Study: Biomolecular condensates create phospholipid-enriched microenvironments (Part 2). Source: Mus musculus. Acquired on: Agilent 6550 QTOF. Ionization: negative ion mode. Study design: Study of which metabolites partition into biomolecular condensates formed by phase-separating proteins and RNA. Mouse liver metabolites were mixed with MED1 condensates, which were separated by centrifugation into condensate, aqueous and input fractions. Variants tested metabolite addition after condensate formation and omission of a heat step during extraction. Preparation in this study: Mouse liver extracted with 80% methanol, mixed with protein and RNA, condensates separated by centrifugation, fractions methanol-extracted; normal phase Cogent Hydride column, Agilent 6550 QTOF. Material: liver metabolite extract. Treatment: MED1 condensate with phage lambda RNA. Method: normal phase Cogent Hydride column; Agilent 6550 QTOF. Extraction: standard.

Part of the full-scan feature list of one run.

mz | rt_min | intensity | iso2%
158.940 | 1.06 | 9.5e4 | -
232.925 | 1.06 | 8.4e4 | -
116.929 | 1.08 | 2.6e5 | -
391.008 | 1.08 | 1.6e5 | 12
194.906 | 1.08 | 7.6e4 | -
242.997 | 1.08 | 5.7e4 | -
496.273 | 1.09 | 6.0e4 | -
393.192 | 1.09 | 5.6e4 | -
377.197 | 1.09 | 5.6e4 | -
189.003 | 1.09 | 4.9e4 | -
138.985 | 1.09 | 4.8e4 | -
512.269 | 1.15 | 5.1e5 | 9
136.892 | 1.15 | 3.4e5 | -
117.019 | 1.15 | 4.8e4 | -
170.997 | 1.16 | 1.1e5 | -
153.869 | 1.18 | 6.5e4 | -
130.957 | 1.19 | 1.2e5 | -
191.020 | 1.21 | 1.1e5 | -
273.008 | 1.21 | 7.1e4 | 21
449.099 | 1.21 | 5.3e4 | -
215.024 | 1.21 | 5.1e4 | -
252.015 | 1.21 | 4.9e4 | -
262.069 | 1.23 | 5.3e5 | -
259.010 | 1.23 | 6.0e4 | -
245.012 | 1.23 | 5.7e4 | -
305.100 | 1.24 | 5.9e5 | -
498.290 | 1.24 | 3.9e5 | -
692.339 | 1.26 | 4.7e4 | -
903.335 | 1.28 | 4.8e5 | 48
636.277 | 1.28 | 1.2e5 | -
714.300 | 1.28 | 9.7e4 | 43
664.308 | 1.28 | 9.6e4 | -
608.246 | 1.28 | 8.3e4 | -
935.307 | 1.28 | 7.2e4 | 51
686.269 | 1.29 | 1.2e5 | 42
818.488 | 1.29 | 7.2e4 | 47
658.238 | 1.29 | 6.8e4 | -
919.331 | 1.31 | 2.6e6 | 46
946.349 | 1.31 | 2.7e5 | 17
774.969 | 1.31 | 6.3e4 | -
801.987 | 1.31 | 5.1e4 | -
671.267 | 1.33 | 1.4e5 | 42
621.305 | 1.33 | 5.8e4 | 57
479.224 | 1.34 | 8.1e4 | 50
132.901 | 1.36 | 5.2e4 | -
617.491 | 1.38 | 1.0e5 | -
613.460 | 1.38 | 8.8e4 | -
519.252 | 1.39 | 4.6e5 | 37
563.503 | 1.39 | 2.6e5 | -
597.465 | 1.39 | 5.3e4 | -
319.242 | 1.41 | 9.2e5 | 31
283.265 | 1.41 | 5.5e5 | -
561.489 | 1.41 | 4.5e5 | -
559.473 | 1.41 | 7.4e4 | -
390.240 | 1.41 | 6.7e4 | -
207.140 | 1.41 | 6.4e4 | -
557.457 | 1.41 | 5.3e4 | -
34.968 | 1.43 | 7.8e5 | -
255.234 | 1.43 | 7.2e5 | -
36.965 | 1.43 | 3.3e5 | -
317.225 | 1.43 | 1.2e5 | -
292.213 | 1.43 | 7.7e4 | -
281.249 | 1.43 | 6.4e4 | -
410.222 | 1.44 | 2.1e6 | 30
393.278 | 1.44 | 2.2e5 | 34
437.241 | 1.44 | 1.6e5 | -
165.980 | 1.44 | 8.1e4 | -
335.236 | 1.46 | 4.6e5 | 35
242.177 | 1.46 | 3.0e5 | -
372.304 | 1.46 | 2.6e5 | 35
299.260 | 1.46 | 2.5e5 | -
333.220 | 1.46 | 9.4e4 | -
278.153 | 1.46 | 7.7e4 | 31
365.246 | 1.46 | 6.3e4 | -
535.246 | 1.46 | 6.0e4 | 35
271.228 | 1.46 | 5.2e4 | -
293.177 | 1.48 | 5.2e5 | -
329.153 | 1.48 | 1.7e5 | 35
121.030 | 1.48 | 1.2e5 | -
545.186 | 1.48 | 6.8e4 | -
236.106 | 1.48 | 5.9e4 | -
551.242 | 1.48 | 5.7e4 | 39
386.284 | 1.49 | 5.1e4 | -
421.154 | 1.51 | 1.7e5 | 37
388.299 | 1.52 | 1.9e5 | 33
404.294 | 1.54 | 2.1e5 | -
300.039 | 1.54 | 9.4e4 | -
418.273 | 1.54 | 6.0e4 | -
134.895 | 1.56 | 1.0e6 | -
135.895 | 1.56 | 1.1e5 | -
402.278 | 1.56 | 6.0e4 | -
290.100 | 1.57 | 8.5e4 | -
406.306 | 1.59 | 1.5e5 | 32
420.288 | 1.59 | 1.3e5 | 36
183.067 | 1.59 | 7.1e4 | -
345.207 | 1.59 | 5.6e4 | -
110.899 | 1.61 | 4.7e4 | -
186.967 | 1.62 | 1.1e6 | 42
208.935 | 1.62 | 5.3e5 | -
210.932 | 1.62 | 2.1e5 | -
209.935 | 1.62 | 5.8e4 | -
108.902 | 1.62 | 5.6e4 | -
453.132 | 1.64 | 1.5e5 | 37
158.939 | 1.64 | 6.9e4 | -
241.012 | 1.66 | 2.6e5 | 32
254.015 | 1.69 | 8.3e4 | -
142.973 | 1.69 | 4.7e4 | -
80.965 | 1.77 | 2.4e5 | -
514.285 | 1.79 | 8.2e6 | 8
124.991 | 1.79 | 6.1e5 | -
512.269 | 1.79 | 5.9e5 | -
163.019 | 1.79 | 5.5e5 | -
136.007 | 1.79 | 2.7e5 | -
166.018 | 1.79 | 2.7e5 | -
498.289 | 1.79 | 1.9e5 | -
152.002 | 1.79 | 1.7e5 | -
110.976 | 1.79 | 1.2e5 | -
196.029 | 1.79 | 1.0e5 | -
447.134 | 1.79 | 9.4e4 | -
571.165 | 1.79 | 9.2e4 | -
261.028 | 1.79 | 7.2e4 | -
94.981 | 1.79 | 4.9e4 | -
305.099 | 1.81 | 9.0e5 | 2
497.168 | 1.81 | 8.4e5 | 12
248.081 | 1.81 | 3.2e5 | -
483.151 | 1.81 | 1.8e5 | -
290.099 | 1.81 | 1.4e5 | -
530.279 | 1.81 | 1.3e5 | -
242.033 | 1.81 | 8.8e4 | -
535.123 | 1.81 | 8.5e4 | -
511.182 | 1.81 | 7.7e4 | -
241.072 | 1.81 | 7.3e4 | -
91.040 | 1.81 | 6.1e4 | -
469.135 | 1.81 | 4.8e4 | -
262.069 | 1.82 | 5.6e5 | -
188.982 | 1.82 | 3.4e5 | -
220.988 | 1.82 | 1.8e5 | -
170.991 | 1.82 | 1.8e5 | -
806.374 | 1.82 | 1.6e5 | 15
238.979 | 1.82 | 1.3e5 | -
270.985 | 1.82 | 9.1e4 | -
252.996 | 1.82 | 8.9e4 | -
202.998 | 1.82 | 5.9e4 | -
130.993 | 1.82 | 5.7e4 | -
285.001 | 1.82 | 4.9e4 | -
226.997 | 1.84 | 7.6e6 | 33
59.013 | 1.84 | 4.6e5 | -
173.009 | 1.84 | 4.0e5 | -
142.999 | 1.84 | 3.7e5 | -
403.066 | 1.84 | 2.9e5 | 7
241.012 | 1.84 | 2.2e5 | -
208.986 | 1.84 | 1.9e5 | -
129.019 | 1.84 | 1.9e5 | -
417.074 | 1.84 | 1.9e5 | -
99.009 | 1.84 | 1.7e5 | -
111.009 | 1.84 | 1.5e5 | -
153.869 | 1.84 | 1.5e5 | -
138.985 | 1.84 | 1.2e5 | -
155.866 | 1.84 | 9.9e4 | -
455.109 | 1.84 | 8.1e4 | -
255.233 | 1.84 | 7.7e4 | -
243.008 | 1.84 | 7.5e4 | -
145.014 | 1.84 | 7.1e4 | -
57.034 | 1.84 | 6.1e4 | -
283.264 | 1.84 | 5.3e4 | -
230.993 | 1.84 | 5.3e4 | -
254.015 | 1.84 | 5.0e4 | -
134.895 | 1.86 | 1.0e6 | -
210.984 | 1.86 | 6.9e4 | -
165.019 | 1.86 | 5.3e4 | -
789.257 | 1.87 | 5.4e4 | -
191.020 | 1.89 | 2.4e5 | -
132.954 | 1.92 | 7.2e4 | -
130.957 | 1.94 | 1.8e5 | -
302.037 | 1.96 | 1.4e5 | -
208.935 | 1.99 | 4.2e5 | -
210.932 | 1.99 | 1.7e5 | -
147.030 | 1.99 | 7.4e4 | -
209.935 | 1.99 | 4.8e4 | -
248.974 | 2.04 | 2.7e6 | -
181.051 | 2.04 | 8.9e4 | -
182.024 | 2.10 | 4.7e4 | -
213.015 | 2.20 | 5.2e4 | -
162.983 | 2.22 | 8.1e4 | -
194.990 | 2.22 | 5.7e4 | -
112.986 | 2.24 | 3.6e5 | -
279.040 | 2.27 | 1.8e6 | 29
243.063 | 2.29 | 3.7e5 | -
242.177 | 2.30 | 4.9e4 | -
381.006 | 2.32 | 7.0e4 | 26
118.992 | 2.32 | 5.7e4 | -
189.041 | 2.34 | 5.8e4 | -
158.940 | 2.35 | 7.7e4 | -
157.037 | 2.37 | 3.4e5 | -
68.996 | 2.37 | 8.1e4 | -
144.995 | 2.38 | 1.2e5 | -
298.060 | 2.40 | 8.8e4 | -
136.007 | 2.44 | 9.8e4 | -
217.981 | 2.44 | 4.8e4 | -
103.040 | 2.48 | 2.0e5 | -
